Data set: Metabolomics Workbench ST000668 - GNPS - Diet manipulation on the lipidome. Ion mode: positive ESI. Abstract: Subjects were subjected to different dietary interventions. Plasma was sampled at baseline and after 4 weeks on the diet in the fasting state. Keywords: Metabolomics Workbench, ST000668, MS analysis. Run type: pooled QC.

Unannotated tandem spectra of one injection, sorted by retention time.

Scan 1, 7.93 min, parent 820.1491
strong (>30%): 184.0741 813.6807
medium (5-30%): 762.5959 795.6686
weak (<5%): 125.0002 612.6047 761.5413

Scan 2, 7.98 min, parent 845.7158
strong (>30%): 787.6663 816.6912
medium (5-30%): 184.0737 758.5681 787.6016 814.6815 816.6205 845.7193
weak (<5%): 185.0761 186.0772 636.6205 654.6364 798.6741 815.6897

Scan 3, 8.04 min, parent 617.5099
strong (>30%): 617.5092
medium (5-30%): 149.0229 236.2366 264.2665 391.2836 576.5673
weak (<5%): 135.1196 167.0317 191.0695 209.0809 224.2352 252.2663 254.2455 279.1610 282.2766 369.3524 449.3370 449.3922 558.5577 594.5168 594.5802

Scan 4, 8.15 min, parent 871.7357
strong (>30%): 850.6646
medium (5-30%): 184.0721 813.6799
weak (<5%): 791.6041 839.6920 871.7300

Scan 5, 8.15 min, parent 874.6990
strong (>30%): 184.0721 813.6799 850.6653
medium (5-30%): 816.6434 871.6392 871.7313
weak (<5%): 787.5933 787.6634 791.6119 811.6631 812.5588 815.5757 827.6968 839.6990 871.8549

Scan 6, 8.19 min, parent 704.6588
strong (>30%): 628.5999 643.5239
medium (5-30%): 262.2525 264.2673 603.5336 646.6082 704.6577
weak (<5%): 59.0626 184.0727 250.2522 252.2673 280.2620 282.2782 475.4158 548.5021 598.5873 603.5884 610.5900 643.5948 646.5317

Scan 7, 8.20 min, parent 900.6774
strong (>30%): 780.6675 798.6451 900.6774
medium (5-30%): 184.0726 264.2676 600.6073 618.6161 628.6009 643.5248 813.6790
weak (<5%): 250.2527 252.2673 282.2759 391.2835 588.6072 602.6186 603.5392 636.6240 646.6148 704.5683 704.6623 787.6609 809.6522 841.5925

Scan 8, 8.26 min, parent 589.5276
strong (>30%): 59.0627 553.4540 576.5341
medium (5-30%): 149.0558 589.5331
weak (<5%): 419.3413 553.4237

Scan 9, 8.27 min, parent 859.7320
strong (>30%): 823.6639
medium (5-30%): 640.5958 764.5905 801.6796
weak (<5%): 184.0729 859.7271

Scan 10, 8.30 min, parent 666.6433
strong (>30%): 629.5464 664.5844 666.6409
medium (5-30%): 59.0629 264.2670 337.2725 339.2868 341.3029 363.2849 365.3043 367.3197 449.3346 631.5555 646.6085 647.5220 647.5533 648.6266 664.4563
weak (<5%): 135.1170 262.2498 263.2425 289.2506 291.2709 300.2904 311.3037 347.2930 368.3374 369.3315 496.2687 552.3285 608.4062 628.6039 628.6320 630.5995 631.5793 649.5772

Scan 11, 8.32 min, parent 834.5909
strong (>30%): 801.6802 806.5668
medium (5-30%): 184.0727 806.6866 834.5850
weak (<5%): 623.4951 651.5289 651.5911 747.4910 771.6526 775.5237 783.6722 787.6717 810.6460 811.6525 823.6571 824.6668

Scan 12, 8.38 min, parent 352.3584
strong (>30%): 352.3557
weak (<5%): 69.0762 86.0948 149.0239

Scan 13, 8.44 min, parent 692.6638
strong (>30%): 579.5318 654.5645 654.6341
medium (5-30%): 59.0628 313.2735 341.3028 355.2826 381.2978 383.3124 409.3308 437.3598 521.4539 549.4854 577.5163 614.5690 619.5565 636.6257 692.6628
weak (<5%): 264.2649 265.2523 282.2781 327.2860 354.3781 369.3466 411.3430 465.3887 467.4056 493.4250 597.5471 618.6227 637.5824 652.4728 654.3344 655.4442 657.5665 674.6381

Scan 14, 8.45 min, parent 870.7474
strong (>30%): 579.5315 654.5656 654.6326 692.6556 870.7414
medium (5-30%): 59.0633 184.0728 313.2719 341.3040 355.2816 381.2955 383.3183 409.3275 437.3611 465.3911 521.4532 549.4835 577.5170 614.5672 619.5654 636.6251 675.5524 692.5477 692.5920 794.6838 812.6102 812.6825
weak (<5%): 369.3404 597.5422 692.5017 783.5794 810.6394 810.6566 823.6516 837.6851 852.7194

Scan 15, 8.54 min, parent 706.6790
strong (>30%): 645.5419 645.5934 680.5801 680.6642 706.6810
medium (5-30%): 59.0626 381.2975 383.3137 407.3161 413.2674 575.5020 607.3892 663.4517
weak (<5%): 184.0714 263.2370 279.1558 369.3534 379.2861 391.2827 409.3304 435.3469 436.3402 437.3560 439.2005 463.3767 491.4066 495.2635 519.4420 547.4703 551.3312 603.5341 604.6006 630.6129 663.5741 680.4804 680.5126

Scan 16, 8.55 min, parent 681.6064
strong (>30%): 605.5496
medium (5-30%): 339.2903 341.3047 640.5862
weak (<5%): 59.0624 384.3195 408.3206 623.5581 664.4557

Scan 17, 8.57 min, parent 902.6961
strong (>30%): 778.6078 837.6812 902.6982
medium (5-30%): 184.0727 654.6146
weak (<5%): 815.6994

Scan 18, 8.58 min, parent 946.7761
strong (>30%): 837.6825 902.6989
medium (5-30%): 184.0731 654.6124 778.6063 815.6994 946.7897

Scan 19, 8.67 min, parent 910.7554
strong (>30%): 801.6816 852.6841 876.6838
medium (5-30%): 184.0729 758.5675 875.7127
weak (<5%): 549.4863 595.4664 599.5059 603.4625 605.4871 630.6177 631.4930 670.6057 758.2236 793.6252

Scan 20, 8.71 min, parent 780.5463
strong (>30%): 650.6403 658.6074 668.6523 780.5496
medium (5-30%): 597.4804 632.6280 633.5778 721.4729
weak (<5%): 146.9812 184.0728 264.2671 265.2610 282.2773 300.2874 318.2971 339.2883 368.3881 369.3381 575.5037 745.6243 763.6321

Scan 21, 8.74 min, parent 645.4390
strong (>30%): 264.2681 618.6164
medium (5-30%): 250.2512 282.2790 600.6069 636.6255 645.4399
weak (<5%): 252.2677 268.2637 278.2840 354.3754 588.6086 616.6439

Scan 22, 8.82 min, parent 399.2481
strong (>30%): 149.0230 177.0413 195.0163 195.0533 219.0559 237.0621 279.0930
medium (5-30%): 173.0527 177.0058 205.0834 209.0797 218.0665 219.0887 237.0997 279.1468 279.2049 338.9648 399.2491
weak (<5%): 159.0360 167.0318 173.0931 191.0666 193.1948 199.0726 200.0598 209.0357 217.0731 219.1122 235.0478 237.0298 277.1344 280.1155 299.1602 337.2070 356.9796 381.3107

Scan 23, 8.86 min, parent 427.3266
strong (>30%): 149.0233
medium (5-30%): 167.0339 279.1570 391.2844
weak (<5%): 121.0286 191.0695 209.0796 369.3505

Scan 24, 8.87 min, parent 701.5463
strong (>30%): 369.3510 701.5455
medium (5-30%): 293.2100 311.2199 333.2026 391.2839 633.6332 644.6312 662.5432 662.6406 679.5610 696.5905 696.6953
weak (<5%): 135.1148 147.1159 149.0202 149.1321 161.1308 175.1478 189.1631 205.1929 215.1791 217.1931 219.2115 233.2286 243.2102 257.2272 259.2454 262.2503 264.2668 279.1589 287.2704 368.1691 436.3446 581.5321 626.6182

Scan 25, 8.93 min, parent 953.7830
strong (>30%): 904.7156 917.7172
medium (5-30%): 953.7854
weak (<5%): 59.0629 579.5296 631.4946 672.6234 917.5846

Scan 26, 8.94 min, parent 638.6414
strong (>30%): 130.1567 620.6439 638.6495
medium (5-30%): 339.3001 620.6183
weak (<5%): 103.1430

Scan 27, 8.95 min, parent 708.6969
strong (>30%): 632.6303 708.6940
medium (5-30%): 59.0627 264.2682 409.3296 411.3447 435.3457 682.5947
weak (<5%): 252.2671 282.2777 367.3363 368.3883 383.3141 385.3451 437.3620 439.3785 463.3758 465.3911 491.4097 493.4241 519.4388 521.4484 523.4642 547.4695 549.4875 575.5010 577.5172 602.6194 603.5284 614.6179 650.6436 664.6569 682.6448 682.6713

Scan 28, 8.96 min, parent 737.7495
strong (>30%): 88.1127 632.6292 708.6940 737.7473
medium (5-30%): 264.2666 411.3451 435.3461 575.5044 650.6414 708.6118 713.5655
weak (<5%): 59.0619 383.3135 409.3283 437.3621 463.3753 465.3999 491.4074 519.4473 547.4653 549.4818 577.5156 602.6233 603.5305 614.6212 682.5992 682.6838 691.5920 708.4928 735.3825

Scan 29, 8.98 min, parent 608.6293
strong (>30%): 608.6328
medium (5-30%): 268.2979 268.3118 340.3534 590.6171
weak (<5%): 286.3138

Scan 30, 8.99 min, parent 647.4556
strong (>30%): 632.6325 647.4579
medium (5-30%): 264.2679 608.6312
weak (<5%): 252.2674 268.2996 282.2780 347.1762 441.2900 590.6199 591.3926 602.6201 612.5947 614.6228 645.3831

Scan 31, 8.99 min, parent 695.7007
strong (>30%): 632.6321 647.4573
medium (5-30%): 264.2679 580.5378 650.6417 688.5989
weak (<5%): 282.2776 347.1804 441.2914 590.6237 591.3927 608.6332 614.6243 647.5504 688.5614 695.6938

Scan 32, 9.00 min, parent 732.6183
strong (>30%): 632.6309 647.4561
medium (5-30%): 264.2676 369.3519 580.5343 650.6432 688.5983 695.7211 732.6211
weak (<5%): 184.0725 282.2777 347.1803 441.2888 549.4869 590.6163 591.3939 602.6331 608.6268 614.6204 647.5531 647.5779 650.6774 660.5906 660.6110 688.5386 688.6410 695.5374 695.6534

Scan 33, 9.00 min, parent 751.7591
strong (>30%): 632.6337 647.4575 734.6268
medium (5-30%): 102.1284 184.0726 264.2679 369.3544 435.3463 437.3606 439.3743 463.3781 489.3923 517.4229 545.4500 547.4698 573.4853 580.5353 601.5086 614.6254 650.6430 688.5958 717.6041 732.6257 734.5625 751.7643
weak (<5%): 88.1122 261.2190 549.4916 633.6385 647.5579 688.5538 688.6394 695.5781 710.3791 710.3986 732.5528

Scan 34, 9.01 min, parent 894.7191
strong (>30%): 854.6992 894.7170
medium (5-30%): 184.0730
weak (<5%): 632.6315 647.4578 734.6281 751.7629

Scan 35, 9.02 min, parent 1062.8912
strong (>30%): 854.6996 894.7172
medium (5-30%): 672.6247 1062.8998
weak (<5%): 184.0741 413.2668 632.6310 734.6295 877.7188

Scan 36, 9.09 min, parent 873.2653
strong (>30%): 709.5486 709.6122 709.6976 745.6159 786.5980 873.2620
medium (5-30%): 59.0623 184.0724 369.3477 550.4915 646.6440 664.6554 669.5583 815.6929
weak (<5%): 185.0757 264.2756 278.2856 341.2074 370.3527 410.3360 411.3476 436.3506 575.4986 576.4950 604.5379 628.6370 632.6331 633.6394 634.5797 687.6453 709.7725 745.4598 745.5126 837.6665 851.6700 856.7115

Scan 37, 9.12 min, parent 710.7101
strong (>30%): 439.3768 467.4077 684.6100
medium (5-30%): 411.3452 495.4400 646.6436
weak (<5%): 59.0614 183.1740 211.2030 264.2685 278.2851 369.3505 437.3619 465.3932 493.4262 521.4540 523.4700 616.6401 628.6379 634.6427 647.6522 664.6595 710.7092

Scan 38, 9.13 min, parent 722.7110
strong (>30%): 439.3764 467.4075 684.6075
medium (5-30%): 59.0621 369.3470 411.3434 493.4247 495.4416 521.4554 646.6478 647.6501 710.5539 710.6238 710.7106 722.7081
weak (<5%): 183.1751 264.2681 265.2726 278.2887 341.2091 370.3663 423.3498 425.3580 437.3604 449.3586 465.3940 477.3895 519.4315 575.4946 577.5255 628.6301 634.6446 664.6425 664.6649 692.6541 710.7538

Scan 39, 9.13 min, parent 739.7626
strong (>30%): 439.3775 467.4077 684.6091 710.6285 722.6216 722.7076
medium (5-30%): 88.1126 369.3459 411.3423 425.3624 437.3625 465.3892 493.4243 495.4391 521.4545 646.6498 647.6463 664.6604 710.5511 710.7023 739.7646
weak (<5%): 264.2679 278.2822 411.3725 423.3438 449.3616 463.3836 477.3914 549.4896 616.6320 628.6469 634.6492 664.6829 711.5769 722.4880 722.5168

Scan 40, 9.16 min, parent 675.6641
strong (>30%): 640.6284 647.4587
medium (5-30%): 360.3519 675.6608
weak (<5%): 347.1778 441.2901 478.3892 591.3920 647.6516 658.6375
